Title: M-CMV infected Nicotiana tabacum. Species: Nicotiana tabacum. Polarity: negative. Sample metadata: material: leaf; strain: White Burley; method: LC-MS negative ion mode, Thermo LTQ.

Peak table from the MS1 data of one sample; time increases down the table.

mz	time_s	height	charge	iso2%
277.2	236	1.5e3	-	-
626.8	236	8.0e2	-	-
732.5	236	7.9e2	-	-
492.8	236	7.7e2	-	-
193.1	236	2.5e3	-	-
467.3	236	2.3e3	-	-
629.1	236	2.1e3	-	-
451.3	236	1.7e3	1	-
817.4	236	1.1e3	-	-
195.1	236	1.1e3	-	-
382.4	236	9.5e2	-	-
425.1	236	3.6e3	1	-
419.3	236	2.2e3	1	-
487.3	236	1.8e3	-	-
659.4	236	1.8e3	-	-
424.4	236	1.2e3	-	-
832.3	236	8.7e2	-	-
617.4	236	8.1e2	1	-
643.4	236	7.9e2	-	-
802.6	236	7.9e2	-	-
485.2	237	4.3e3	-	-
803.4	237	3.0e3	1	-
201.2	237	2.5e3	-	-
249.1	237	2.3e3	-	-
342.3	237	1.7e3	-	-
687.5	237	1.5e3	-	-
641.4	237	1.1e3	-	-
300.3	237	3.4e3	-	-
301.1	237	3.0e3	-	-
631.4	237	2.6e3	-	-
484.4	237	8.4e2	-	-
496.5	237	8.0e2	-	-
333.2	237	7.6e2	-	-
835.4	238	2.3e3	-	-
215.2	238	1.3e3	-	-
418.5	238	8.9e2	-	-
837.4	239	5.8e3	1	-
517.3	239	4.4e3	1	29
327.3	239	2.7e3	-	-
836.4	239	2.5e3	-	-
515.3	239	1.7e3	-	-
685.5	239	1.1e3	-	-
549.4	239	1.1e3	1	-
840.4	239	8.6e2	-	-
859.4	239	8.3e2	-	-
901.2	239	7.8e2	-	-
389.4	239	4.0e3	-	-
785.4	239	3.1e3	-	-
786.4	239	2.9e3	1	20
289.2	239	1.7e3	-	-
536.4	239	1.4e3	-	-
524.4	239	1.4e3	1	-
657.5	239	9.2e2	-	-
885.3	239	9.1e2	-	-
755.4	239	8.0e2	-	-
858.3	239	7.6e2	-	-
489.4	240	4.2e3	1	-
533.4	240	4.1e3	1	-
409.3	240	3.8e3	1	-
841.3	240	3.5e3	1	-
475.4	240	3.3e3	-	-
863.4	240	1.8e3	1	-
867.4	240	1.3e3	1	-
660.5	240	1.3e3	-	-
405.3	240	1.3e3	-	-
469.4	240	1.2e3	-	-
998.3	240	1.0e3	1	-
578.3	240	1.0e3	-	-
852.5	240	8.2e2	-	-
849.4	240	4.1e3	1	-
805.4	240	2.9e3	-	-
597.4	240	9.1e2	-	-
509.3	240	9.0e2	-	-
532.3	240	7.1e2	-	-
634.5	241	5.9e3	1	-
889.1	241	4.7e3	1	20
818.3	241	3.4e3	-	-
373.3	241	2.4e3	1	-
387.3	241	2.1e3	-	-
574.3	241	1.4e3	-	-
388.4	241	9.7e2	-	-
563.4	241	9.1e2	-	-
981.4	241	8.6e2	1	-
640.5	241	8.4e2	-	-
575.2	241	3.0e3	1	-
310.2	241	2.7e3	-	-
477.4	241	2.0e3	-	-
419.4	241	1.8e3	-	-
312.4	241	1.3e3	-	-
422.4	241	1.2e3	-	-
926.1	241	9.6e2	-	-
444.4	241	8.9e2	-	-
532.6	241	8.1e2	-	-
512.3	241	8.0e2	-	-
498.7	242	5.9e3	-	-
413.2	242	5.0e3	-	-
415.3	242	4.3e3	1	-
173.1	242	3.4e3	-	-
476.5	242	1.7e3	-	-
291.3	242	1.4e3	-	-
